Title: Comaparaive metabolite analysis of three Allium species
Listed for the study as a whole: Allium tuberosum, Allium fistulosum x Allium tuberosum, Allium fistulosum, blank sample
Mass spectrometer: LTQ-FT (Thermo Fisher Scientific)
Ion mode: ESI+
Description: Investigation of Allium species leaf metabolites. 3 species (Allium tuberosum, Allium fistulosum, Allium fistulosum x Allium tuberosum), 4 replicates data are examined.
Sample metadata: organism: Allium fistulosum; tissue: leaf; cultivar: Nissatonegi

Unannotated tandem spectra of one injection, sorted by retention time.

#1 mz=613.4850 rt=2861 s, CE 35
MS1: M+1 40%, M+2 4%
mass:
595.4268; 521.4061; 539.4344; 503.4157; 448.2181; 335.3746; 337.3137; 577.4059; 489.4384; 529.3743
I(rel):
1000; 397; 238; 174; 137; 126; 113; 100; 95; 95

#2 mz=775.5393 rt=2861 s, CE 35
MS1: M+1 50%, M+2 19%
mass:
613.5693; 757.4533; 645.4084; 721.6849; 637.5181; 702.0128; 418.3124; 753.3438; 739.3981; 611.3621
I(rel):
1000; 225; 159; 142; 133; 83; 78; 73; 72; 68

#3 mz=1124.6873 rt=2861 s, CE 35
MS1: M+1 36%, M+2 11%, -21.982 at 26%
mass:
1066.6238; 1065.6946; 1106.6327; 1105.5657; 1067.5828; 995.6475; 994.6116; 1096.6174; 1038.7229
I(rel):
1000; 708; 289; 136; 106; 80; 54; 35; 32

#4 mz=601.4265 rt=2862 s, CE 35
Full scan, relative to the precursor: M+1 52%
mass:
583.2752; 221.2127; 491.3674; 509.5169; 508.7795; 565.3978; 393.2335; 301.2109; 247.2075; 375.3438
I(rel):
1000; 286; 254; 208; 141; 138; 134; 76; 56; 49

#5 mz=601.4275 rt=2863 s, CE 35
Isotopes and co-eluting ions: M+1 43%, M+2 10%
mass:
583.3802; 509.4937; 221.1905; 491.3487; 565.5108; 582.7509; 508.8679; 393.3132; 301.2929; 287.3048
I(rel):
1000; 356; 355; 288; 197; 189; 158; 134; 98; 66

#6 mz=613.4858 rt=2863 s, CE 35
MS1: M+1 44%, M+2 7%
mass:
595.4157; 521.4623; 539.3552; 503.3881; 448.2344; 475.4034; 489.4487; 335.3069; 337.2594; 333.3748
I(rel):
1000; 449; 247; 210; 130; 105; 101; 96; 91; 91

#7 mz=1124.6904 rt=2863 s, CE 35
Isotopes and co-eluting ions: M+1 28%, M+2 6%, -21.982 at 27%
mass:
1066.6311; 1065.6344; 1106.6731; 1105.6221; 1067.5845; 995.6191; 1038.6107; 994.6689; 1096.7523
I(rel):
1000; 450; 227; 103; 79; 64; 50; 39; 34

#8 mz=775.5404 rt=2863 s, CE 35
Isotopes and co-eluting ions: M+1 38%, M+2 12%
mass:
613.5483; 757.4736; 739.4689; 645.2623; 697.5198; 721.5527; 405.3649; 743.3690; 756.6221; 732.0418
I(rel):
1000; 313; 290; 220; 210; 186; 152; 132; 130; 110

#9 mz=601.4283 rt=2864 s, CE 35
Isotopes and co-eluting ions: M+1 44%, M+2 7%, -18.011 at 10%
mass:
583.4743; 509.4614; 221.2244; 582.8466; 491.4485; 565.3795; 393.4000; 508.6686; 301.3372; 203.2500
I(rel):
1000; 501; 405; 352; 316; 199; 178; 131; 98; 85

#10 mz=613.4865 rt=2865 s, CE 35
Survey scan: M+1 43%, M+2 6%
mass:
595.4821; 521.5076; 539.4810; 448.3282; 503.4200; 577.4704; 337.3074; 489.4597; 333.2903; 557.4568
I(rel):
1000; 447; 228; 169; 153; 108; 98; 91; 90; 76

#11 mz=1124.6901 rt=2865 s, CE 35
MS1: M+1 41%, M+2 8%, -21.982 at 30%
mass:
1066.6191; 1065.6371; 1106.7183; 1105.8401; 1067.6912; 995.6052; 1096.6960; 994.7314; 1038.6798
I(rel):
1000; 453; 256; 123; 82; 64; 45; 40; 32

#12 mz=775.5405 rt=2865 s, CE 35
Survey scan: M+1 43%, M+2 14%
mass:
613.4510; 757.3260; 701.9126; 758.9834; 739.4596; 601.4158; 502.9752; 721.4532; 519.2674; 697.5414
I(rel):
1000; 858; 350; 304; 275; 186; 183; 180; 143; 142

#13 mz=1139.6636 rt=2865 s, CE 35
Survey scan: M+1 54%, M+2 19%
mass:
1081.5779; 1121.6370; 1082.6829; 1010.5414; 1053.5670
I(rel):
1000; 398; 92; 41; 33

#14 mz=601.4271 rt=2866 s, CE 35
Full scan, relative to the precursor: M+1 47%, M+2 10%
mass:
583.3179; 221.0637; 509.3655; 491.3243; 565.4756; 393.3967; 301.3480; 508.3060; 261.2739; 207.2232
I(rel):
1000; 351; 333; 267; 132; 123; 87; 60; 51; 49

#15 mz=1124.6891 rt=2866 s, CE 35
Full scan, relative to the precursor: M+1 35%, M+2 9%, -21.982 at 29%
mass:
1066.6350; 1065.7489; 1106.6227; 995.6602; 1067.6963; 1105.6438; 994.7209; 1096.6106; 1038.6125
I(rel):
1000; 479; 276; 79; 79; 73; 47; 44; 36

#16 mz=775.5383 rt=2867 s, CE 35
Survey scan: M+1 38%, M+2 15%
mass:
613.5522; 757.1577; 702.0678; 757.7797; 739.2201; 721.5245; 637.4868; 461.5576; 563.0284; 697.4152
I(rel):
1000; 783; 439; 423; 359; 220; 176; 132; 123; 106

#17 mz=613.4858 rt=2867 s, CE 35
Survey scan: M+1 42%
mass:
595.5113; 521.3993; 539.4821; 448.2833; 503.4307; 335.2781; 489.4149; 337.1868; 475.4179; 333.2155
I(rel):
1000; 449; 313; 266; 254; 137; 130; 106; 92; 88

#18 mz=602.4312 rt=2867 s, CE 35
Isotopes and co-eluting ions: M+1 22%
mass:
583.3622; 584.4084; 509.3478; 221.1114; 491.2813; 393.2700; 510.3408; 565.4447; 301.1745; 492.2776
I(rel):
1000; 532; 351; 304; 234; 210; 165; 125; 99; 89

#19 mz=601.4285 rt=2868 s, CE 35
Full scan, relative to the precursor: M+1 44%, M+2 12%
mass:
583.3130; 221.0981; 509.4140; 491.2987; 565.4168; 393.4243; 301.2816; 508.3931; 209.2328; 442.4164
I(rel):
1000; 381; 336; 266; 142; 121; 79; 76; 75; 59

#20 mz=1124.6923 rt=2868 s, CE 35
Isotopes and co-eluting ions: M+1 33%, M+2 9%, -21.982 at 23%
mass:
1066.6331; 1065.6216; 1106.6722; 1105.6625; 1067.7089; 995.6299; 994.5388; 1096.6805
I(rel):
1000; 562; 237; 140; 76; 68; 44; 40

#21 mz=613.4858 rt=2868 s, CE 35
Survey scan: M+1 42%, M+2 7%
mass:
595.5546; 521.4589; 448.2712; 539.3929; 503.3146; 335.3343; 337.3938; 529.5189; 489.5560; 557.5703
I(rel):
1000; 365; 236; 217; 183; 100; 95; 91; 78; 77

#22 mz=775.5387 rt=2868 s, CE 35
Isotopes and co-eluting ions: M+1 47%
mass:
613.4198; 757.2354; 645.3972; 591.8438; 701.8197; 758.1226; 595.4585; 479.3521; 703.4074; 553.3437
I(rel):
1000; 593; 211; 156; 153; 127; 119; 117; 113; 110

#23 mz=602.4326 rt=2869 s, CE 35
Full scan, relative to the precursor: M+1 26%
mass:
583.3367; 584.3633; 221.1347; 509.3586; 491.3057; 393.2231; 565.4061; 510.3703; 492.2999; 209.1177
I(rel):
1000; 522; 332; 319; 249; 243; 137; 136; 127; 92

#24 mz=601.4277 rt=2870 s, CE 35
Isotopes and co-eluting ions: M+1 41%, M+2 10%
mass:
583.3050; 509.4038; 491.3123; 221.1492; 393.3792; 301.3193; 565.5112; 222.2718; 287.2795; 375.3508
I(rel):
1000; 297; 242; 242; 129; 114; 76; 65; 64; 63

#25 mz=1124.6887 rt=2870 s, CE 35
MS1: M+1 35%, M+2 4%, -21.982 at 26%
mass:
1066.6003; 1065.6141; 1106.6481; 1105.7460; 1067.5884; 995.5695; 994.6398; 1096.6958; 1038.6594
I(rel):
1000; 545; 259; 140; 80; 69; 46; 43; 39

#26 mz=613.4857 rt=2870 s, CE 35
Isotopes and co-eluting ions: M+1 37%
mass:
595.4459; 521.3970; 448.1230; 539.5214; 503.3549; 557.4821; 335.3124; 337.3474; 543.3604; 489.4409
I(rel):
1000; 420; 309; 248; 212; 106; 95; 89; 74; 74

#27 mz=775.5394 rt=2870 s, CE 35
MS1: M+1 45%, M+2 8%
mass:
613.3768; 757.4323; 645.4243; 721.5356; 739.4526; 631.2848; 702.1066; 634.5543; 503.3903; 608.0477
I(rel):
1000; 654; 348; 218; 188; 163; 158; 149; 148; 123

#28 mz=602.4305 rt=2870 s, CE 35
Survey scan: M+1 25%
mass:
583.4113; 509.2790; 584.4168; 221.1310; 491.2975; 393.3294; 565.4085; 510.3976; 301.3300; 209.1776
I(rel):
1000; 364; 357; 252; 189; 138; 127; 114; 95; 69

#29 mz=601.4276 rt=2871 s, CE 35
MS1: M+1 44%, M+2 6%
mass:
583.3954; 509.4855; 221.2227; 491.3304; 393.3014; 565.4992; 582.7151; 508.5023; 421.3888; 247.1372
I(rel):
1000; 386; 361; 354; 166; 140; 139; 106; 66; 59

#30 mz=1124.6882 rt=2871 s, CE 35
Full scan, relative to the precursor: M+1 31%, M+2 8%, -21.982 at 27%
mass:
1066.6716; 1065.8232; 1106.6549; 1105.6715; 995.6350; 1067.6769; 1038.6367; 1096.6516; 994.5792
I(rel):
1000; 663; 287; 101; 83; 55; 43; 39; 37

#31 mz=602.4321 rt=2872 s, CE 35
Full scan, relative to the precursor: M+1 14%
mass:
583.3851; 584.3401; 509.3666; 221.2241; 491.3795; 393.2084; 510.3771; 565.3459; 492.4147; 207.1367
I(rel):
1000; 544; 462; 365; 239; 215; 159; 154; 118; 109

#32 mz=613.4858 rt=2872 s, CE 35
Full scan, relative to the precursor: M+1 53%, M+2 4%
mass:
595.3954; 521.5235; 448.2164; 539.4836; 503.4441; 557.4736; 337.3644; 335.3477; 529.4954; 577.4636
I(rel):
1000; 432; 315; 240; 207; 132; 113; 113; 93; 92

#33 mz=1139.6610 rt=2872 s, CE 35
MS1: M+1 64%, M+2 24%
mass:
1081.5979; 1121.5912; 1082.6631; 1010.5123; 1122.7036; 1053.5874
I(rel):
1000; 355; 97; 46; 38; 31

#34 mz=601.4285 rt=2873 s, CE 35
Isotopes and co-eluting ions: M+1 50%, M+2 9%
mass:
583.3251; 509.3636; 221.1466; 491.3641; 565.4133; 393.3116; 301.2396; 209.2668; 287.2173; 203.1145
I(rel):
1000; 455; 290; 276; 124; 103; 69; 65; 63; 59

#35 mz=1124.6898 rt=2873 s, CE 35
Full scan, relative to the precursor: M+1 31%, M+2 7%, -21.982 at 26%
mass:
1066.6249; 1065.6541; 1106.6694; 1105.6428; 1067.5764; 995.6849; 994.6078; 1096.6814; 1038.6494
I(rel):
1000; 479; 231; 98; 94; 68; 51; 44; 33

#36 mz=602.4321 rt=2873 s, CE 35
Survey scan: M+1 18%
mass:
583.3839; 509.2809; 584.5278; 221.1869; 491.2954; 393.2919; 565.4442; 492.3508; 301.2249; 510.3524
I(rel):
1000; 341; 334; 276; 205; 194; 150; 95; 91; 85

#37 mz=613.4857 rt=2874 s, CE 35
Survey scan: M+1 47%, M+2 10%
mass:
595.3994; 521.4292; 448.1859; 539.4609; 503.4247; 557.5065; 337.3300; 489.3820; 543.4724; 335.3623
I(rel):
1000; 406; 309; 248; 165; 92; 92; 82; 75; 71

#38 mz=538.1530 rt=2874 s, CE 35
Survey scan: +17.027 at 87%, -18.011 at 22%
mass:
520.6227; 521.3015; 519.4619; 510.2620; 515.1552; 282.1112; 529.7549; 522.1199; 507.3011; 469.8316
I(rel):
1000; 574; 518; 318; 303; 217; 216; 216; 195; 185

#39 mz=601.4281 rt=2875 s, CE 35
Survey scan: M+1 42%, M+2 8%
mass:
583.4308; 509.3538; 221.1574; 491.4157; 582.8203; 565.3859; 393.3527; 301.2903; 209.1102; 508.5020
I(rel):
1000; 470; 312; 286; 219; 113; 105; 94; 87; 86

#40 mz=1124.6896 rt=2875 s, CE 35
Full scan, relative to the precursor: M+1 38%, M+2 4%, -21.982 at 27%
mass:
1066.6489; 1065.6279; 1106.6410; 1105.6616; 1067.6383; 995.5964; 994.6118; 1038.6635; 1096.7227
I(rel):
1000; 444; 252; 94; 67; 65; 39; 35; 33

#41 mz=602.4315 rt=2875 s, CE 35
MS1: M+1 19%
mass:
583.3295; 584.3535; 509.3528; 221.1176; 393.3198; 491.3394; 510.3767; 565.3768; 301.2061; 209.0913
I(rel):
1000; 420; 372; 367; 217; 217; 153; 142; 82; 82

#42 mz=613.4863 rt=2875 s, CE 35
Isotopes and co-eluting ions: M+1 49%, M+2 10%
mass:
595.4468; 521.4761; 448.2625; 539.4962; 503.3283; 337.2646; 489.3251; 529.4877; 335.3865; 451.2523
I(rel):
1000; 458; 337; 252; 226; 114; 111; 104; 97; 96

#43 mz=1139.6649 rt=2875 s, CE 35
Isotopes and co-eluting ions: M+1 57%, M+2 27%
mass:
1081.6072; 1121.5972; 1082.6133; 1010.5505; 1111.5834
I(rel):
1000; 385; 98; 50; 33

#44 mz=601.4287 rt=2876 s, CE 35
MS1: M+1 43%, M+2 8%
mass:
583.2975; 509.4155; 221.0826; 491.3112; 565.3460; 393.3054; 301.2848; 375.2645; 203.1566; 287.3378
I(rel):
1000; 417; 329; 301; 153; 117; 76; 71; 71; 56

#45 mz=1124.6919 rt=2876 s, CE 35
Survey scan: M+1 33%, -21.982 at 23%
mass:
1066.6376; 1065.6509; 1106.6772; 1067.7688; 1105.6479; 995.5653; 1038.6729; 1096.7588
I(rel):
1000; 355; 260; 67; 66; 63; 38; 32

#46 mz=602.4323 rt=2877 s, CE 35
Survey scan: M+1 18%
mass:
583.3917; 584.4789; 509.3218; 221.0901; 491.2944; 393.3025; 565.3455; 510.3109; 301.2623; 566.4952
I(rel):
1000; 353; 330; 305; 214; 155; 124; 113; 81; 80

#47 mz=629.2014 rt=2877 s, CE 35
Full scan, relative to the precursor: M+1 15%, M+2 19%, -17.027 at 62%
mass:
610.4706; 611.3059; 372.0358; 593.2729; 370.8577; 593.9326; 488.2888; 355.0799; 592.4460; 489.1600
I(rel):
1000; 924; 392; 371; 334; 328; 323; 297; 265; 251

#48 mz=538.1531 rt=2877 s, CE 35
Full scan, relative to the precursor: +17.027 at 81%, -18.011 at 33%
mass:
521.3198; 519.5095; 520.3580; 283.1405; 529.3334; 522.2401; 502.4880; 469.8143; 365.4202; 466.3766
I(rel):
1000; 717; 433; 369; 310; 308; 236; 232; 193; 156

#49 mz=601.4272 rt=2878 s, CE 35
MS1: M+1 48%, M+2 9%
mass:
583.4231; 509.4736; 491.2659; 221.2454; 393.3798; 565.2831; 508.5508; 301.2190; 367.2817; 207.2316
I(rel):
1000; 397; 335; 307; 152; 130; 108; 78; 78; 68

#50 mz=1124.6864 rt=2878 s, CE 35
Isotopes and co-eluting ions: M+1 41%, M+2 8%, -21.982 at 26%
mass:
1066.6583; 1065.6799; 1106.6979; 995.6255; 1105.6284; 1067.6024; 1038.6478; 994.7310; 1096.7998
I(rel):
1000; 332; 230; 66; 54; 51; 43; 36; 35

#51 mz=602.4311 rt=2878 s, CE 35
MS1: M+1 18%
mass:
583.3386; 584.3932; 509.3690; 221.1156; 491.3419; 393.2766; 510.3538; 565.3215; 492.2872; 209.1355
I(rel):
1000; 417; 391; 293; 234; 148; 143; 120; 83; 75

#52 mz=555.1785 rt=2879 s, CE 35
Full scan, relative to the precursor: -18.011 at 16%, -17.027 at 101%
mass:
548.5484; 538.3574; 537.4268; 536.4855; 543.0109; 505.2300; 526.5480; 535.0048; 528.2493; 469.6918
I(rel):
1000; 706; 592; 387; 369; 367; 236; 227; 217; 204

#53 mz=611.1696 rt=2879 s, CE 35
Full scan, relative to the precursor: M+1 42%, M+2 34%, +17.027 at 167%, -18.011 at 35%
mass:
449.2105; 398.2786; 397.3434; 448.1885; 578.2692; 450.2032; 437.2149; 399.3217; 195.1279; 366.2711
I(rel):
1000; 894; 494; 377; 288; 131; 130; 116; 115; 87

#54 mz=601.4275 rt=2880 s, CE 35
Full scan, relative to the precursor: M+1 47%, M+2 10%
mass:
583.2963; 509.3918; 221.2048; 491.4252; 393.2979; 565.4525; 508.7635; 301.2956; 203.1815; 442.3871
I(rel):
1000; 284; 273; 231; 141; 115; 111; 62; 53; 51

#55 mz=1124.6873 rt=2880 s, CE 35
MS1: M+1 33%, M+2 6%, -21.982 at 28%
mass:
1066.6458; 1065.7806; 1106.6685; 1067.6639; 995.6233; 1105.7493; 1096.6515; 1038.6479
I(rel):
1000; 378; 273; 88; 80; 78; 44; 34

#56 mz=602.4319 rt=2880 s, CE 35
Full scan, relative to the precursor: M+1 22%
mass:
583.3346; 509.3419; 584.3759; 221.0954; 491.3344; 565.3961; 393.3358; 510.3890; 301.2137; 492.3190
I(rel):
1000; 382; 379; 291; 190; 155; 145; 118; 88; 86

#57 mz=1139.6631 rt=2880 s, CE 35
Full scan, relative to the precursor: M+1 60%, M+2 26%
mass:
1081.5557; 1121.6416; 1082.5476; 1010.5498; 1122.7118
I(rel):
1000; 413; 73; 41; 34

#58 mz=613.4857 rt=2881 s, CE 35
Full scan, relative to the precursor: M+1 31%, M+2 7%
mass:
595.4045; 448.2250; 521.5378; 503.4110; 539.4825; 489.4470; 543.4009; 577.3641; 335.2254; 557.3874
I(rel):
1000; 451; 365; 240; 207; 124; 101; 95; 93; 85

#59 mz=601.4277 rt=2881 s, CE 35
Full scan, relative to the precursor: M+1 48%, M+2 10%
mass:
583.4811; 221.1840; 509.4749; 491.3443; 393.3032; 565.4575; 582.7158; 508.5087; 301.3367; 209.2042
I(rel):
1000; 357; 348; 274; 158; 141; 120; 82; 70; 65

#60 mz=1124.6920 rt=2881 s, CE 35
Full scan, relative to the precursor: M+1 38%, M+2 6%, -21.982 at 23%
mass:
1066.6619; 1065.7281; 1106.6725; 1105.7419; 995.6377; 1067.7395; 1096.6233; 1038.6923; 994.7501
I(rel):
1000; 476; 249; 100; 77; 70; 47; 45; 37
